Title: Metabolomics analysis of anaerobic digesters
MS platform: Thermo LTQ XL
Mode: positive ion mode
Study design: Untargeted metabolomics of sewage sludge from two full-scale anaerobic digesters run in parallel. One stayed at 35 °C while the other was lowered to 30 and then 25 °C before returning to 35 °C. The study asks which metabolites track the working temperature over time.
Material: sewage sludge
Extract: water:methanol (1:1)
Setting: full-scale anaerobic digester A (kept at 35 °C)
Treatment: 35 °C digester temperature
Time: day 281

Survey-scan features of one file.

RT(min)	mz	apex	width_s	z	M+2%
19.91	507.328	1.2e4	34	-	-
19.93	164.106	4.2e4	4	-	-
19.93	200.027	1.4e4	30	-	-
19.94	256.939	1.0e4	25	-	-
19.94	166.116	8.8e3	12	-	-
19.94	80.993	8.2e3	19	-	-
19.96	164.119	1.6e4	10	-	-
19.96	83.060	1.3e4	5	-	-
19.96	95.060	1.2e4	21	-	-
19.96	309.098	9.2e3	40	-	-
19.99	268.103	1.5e4	21	-	-
20.00	104.992	9.4e3	12	-	-
20.02	140.001	2.3e5	23	-	-
20.02	118.086	2.2e4	10	-	-
20.03	325.072	2.3e4	7	-	-
20.03	288.116	1.5e4	21	-	-
20.05	164.106	7.3e4	4	-	-
20.05	146.099	1.2e4	14	-	-
20.06	241.049	1.3e4	47	-	-
20.09	207.159	1.0e4	24	-	-
20.11	164.106	8.4e4	5	-	-
20.11	200.018	8.8e3	10	-	-
20.12	164.103	3.4e4	8	-	-
20.12	286.106	2.1e4	21	-	-
20.14	74.096	1.3e5	169	-	-
20.14	144.981	4.1e4	94	-	-
20.14	286.119	2.6e4	17	-	-
20.14	364.091	2.4e4	50	-	-
20.14	146.093	1.8e4	19	-	-
20.14	138.938	9.7e3	9	-	-
20.15	181.028	2.3e5	123	-	-
20.15	164.093	9.3e3	14	-	-
20.17	164.114	6.0e4	4	-	-
20.17	200.026	1.2e4	11	-	-
20.20	105.042	1.3e4	23	-	-
20.20	64.016	8.3e3	12	-	-
20.20	243.287	8.1e3	19	-	-
20.21	81.987	2.4e4	4	-	-
20.24	267.171	1.1e4	24	-	-
20.24	213.934	8.5e3	21	-	-
20.26	96.921	1.1e4	15	-	-
20.26	167.110	1.1e4	35	-	-
20.30	158.985	9.5e3	31	-	-
20.32	166.116	8.1e3	16	-	-
20.33	325.072	1.5e4	19	-	-
20.35	218.996	9.8e3	21	-	-
20.39	382.028	9.6e3	12	-	-
20.39	223.005	8.7e3	14	-	-
20.42	64.015	3.9e5	7	-	-
20.42	289.112	1.0e4	83	-	-
20.42	278.955	8.1e3	14	-	-
20.44	81.987	3.1e4	14	-	-
20.44	164.079	1.5e4	24	-	-
20.45	193.143	7.9e3	13	-	-
20.47	118.086	2.2e4	13	-	-
20.47	286.107	1.8e4	37	-	-
20.47	164.140	1.7e4	24	-	-
20.47	288.117	1.4e4	17	-	-
20.47	286.122	1.2e4	8	-	-
20.50	158.996	4.6e4	35	-	-
20.50	358.367	1.1e4	44	-	-
20.50	406.202	1.0e4	47	-	-
20.50	306.263	9.2e3	21	-	-
20.56	398.002	1.1e4	35	-	-
20.56	213.934	8.0e3	11	-	-
20.57	101.070	5.8e4	59	-	-
20.57	146.094	2.4e4	28	-	-
20.57	268.096	2.0e4	8	-	-
20.57	326.066	1.4e4	33	-	-
20.57	98.975	1.2e4	9	-	-
20.60	164.122	1.3e4	10	-	-
20.60	164.097	1.0e4	6	-	-
20.60	382.028	7.9e3	30	-	-
20.62	288.117	1.5e4	31	-	-
20.62	138.938	1.0e4	35	-	-
20.62	354.941	9.2e3	9	-	-
20.62	124.095	8.9e3	7	-	-
20.63	164.098	1.2e4	20	-	-
20.65	196.952	4.7e4	62	-	-
20.66	192.141	5.1e4	35	-	-
20.66	243.287	8.6e3	28	-	-
20.68	286.122	1.4e4	8	-	-
20.68	507.328	8.9e3	19	-	-
20.68	286.099	8.4e3	8	-	-
20.69	64.015	4.0e5	23	-	-
20.69	81.987	2.7e4	20	-	-
20.69	391.283	1.3e4	41	-	-
20.71	164.115	5.1e4	5	-	-
20.72	164.116	3.4e4	10	-	-
20.72	112.895	1.9e4	13	-	-
20.72	164.171	1.8e4	60	-	-
20.72	105.042	1.5e4	21	-	-
20.72	164.095	1.1e4	7	-	-
20.72	80.993	1.0e4	7	-	-
20.72	199.180	1.0e4	6	-	-
20.72	158.985	9.5e3	26	-	-
20.72	193.143	9.3e3	10	-	-
20.72	56.049	8.9e3	11	-	-
20.72	309.098	8.0e3	60	-	-
20.74	178.125	2.1e4	19	-	-
20.74	164.140	1.3e4	11	-	-
20.75	114.091	1.5e4	74	-	-
20.77	398.002	9.3e3	12	-	-
20.78	164.100	2.1e4	17	-	-
20.78	241.049	9.6e3	42	-	-
20.80	286.107	1.8e4	23	-	-
20.80	146.099	1.3e4	9	-	-
20.81	77.071	1.4e4	18	-	-
20.81	81.044	9.9e3	48	-	-
20.84	199.188	8.2e3	14	-	-
20.86	166.114	2.2e4	32	-	-
20.86	326.068	1.5e4	23	-	-
20.86	131.162	1.0e4	23	-	-
20.87	104.107	1.1e4	68	-	-
20.89	325.069	1.0e4	12	-	-
20.89	507.328	8.9e3	5	-	-
20.90	268.102	1.7e4	4	-	-
20.90	384.082	1.6e4	10	-	-
20.90	218.996	9.1e3	19	-	-
20.90	193.143	7.9e3	14	-	-
20.92	112.895	1.4e4	8	-	-
20.92	146.095	1.2e4	7	-	-
20.92	167.964	9.3e3	9	-	-
20.93	146.093	1.7e4	17	-	-
20.93	59.061	1.6e4	6	-	-
20.95	207.159	9.4e3	35	-	-
20.96	165.109	3.1e5	73	-	-
20.98	278.955	8.2e3	15	-	-
21.01	164.105	4.6e4	5	-	-
21.01	96.921	1.1e4	42	-	-
21.02	81.987	2.5e4	23	-	-
21.02	112.895	2.1e4	21	-	-
21.04	268.103	1.5e4	23	-	-
21.05	146.093	1.9e4	7	-	-
21.05	105.042	1.5e4	18	-	-
21.05	267.171	8.0e3	24	-	-
21.07	104.992	1.5e4	14	-	-
21.09	274.274	1.3e4	11	-	-
21.10	64.015	3.8e5	8	-	-
21.12	104.107	1.1e4	38	-	-
21.13	140.001	1.6e5	22	-	-
21.13	449.217	8.8e3	17	-	-
21.15	164.140	1.5e4	7	-	-
21.19	192.141	5.3e4	60	1	-
21.21	199.180	1.2e4	23	-	-
21.22	286.108	1.9e4	4	-	-
21.22	81.044	8.8e3	19	-	-
21.24	77.071	1.3e4	20	-	-
21.25	114.892	1.1e4	14	-	-
21.25	155.154	1.1e4	29	-	-
21.25	83.060	9.6e3	48	-	-
21.28	105.042	1.5e4	8	-	-
21.28	370.331	8.8e3	9	-	-
21.28	289.112	8.8e3	13	-	-
21.30	325.072	2.0e4	10	-	-
21.31	287.116	1.5e5	190	-	-
21.31	260.044	1.1e4	20	-	-
21.34	242.087	1.5e4	19	-	-
21.36	164.126	9.6e3	9	-	-
21.39	81.987	3.0e4	15	-	-
21.39	183.047	1.4e4	9	-	-
21.39	193.142	1.1e4	6	-	-
21.40	140.001	1.6e5	19	-	-
21.40	165.107	2.1e4	22	-	-
21.40	109.075	9.1e3	18	-	-
21.43	164.140	1.5e4	13	-	-
21.43	164.128	8.1e3	23	-	-
21.45	165.109	3.2e5	23	-	-
21.45	326.067	1.8e4	14	-	-
21.45	204.141	1.4e4	10	-	-
21.45	268.102	1.3e4	13	-	-
21.45	95.060	7.9e3	17	-	-
21.46	325.072	1.6e4	8	-	-
21.48	120.966	2.4e4	12	-	-
21.49	166.112	1.4e4	24	-	-
21.51	609.176	8.7e3	9	-	-
21.52	64.015	3.8e5	5	-	-
21.52	309.099	9.2e3	24	-	-
21.52	286.128	7.8e3	20	-	-
21.54	98.975	1.0e4	32	-	-
21.54	77.071	9.5e3	14	-	-
21.54	267.172	8.5e3	9	-	-
21.55	241.049	1.0e4	11	-	-
21.57	164.101	2.3e4	23	-	-
21.57	288.117	1.4e4	21	-	-
21.58	59.061	2.4e4	4	-	-
21.60	64.015	3.2e5	5	-	-
21.60	98.975	1.0e4	14	-	-
21.61	117.113	1.8e4	9	-	-
21.61	204.141	1.6e4	44	-	-
21.61	268.103	1.4e4	11	-	-
21.63	289.112	9.8e3	34	-	-
21.63	507.328	8.4e3	20	-	-
21.63	56.049	8.3e3	23	-	-
21.66	286.107	2.2e4	15	-	-
21.67	165.109	3.5e5	14	-	-
21.67	204.016	8.3e3	18	-	-
21.70	64.015	3.5e5	10	-	-
21.72	164.107	9.8e4	5	-	-
21.72	268.097	2.4e4	19	-	-
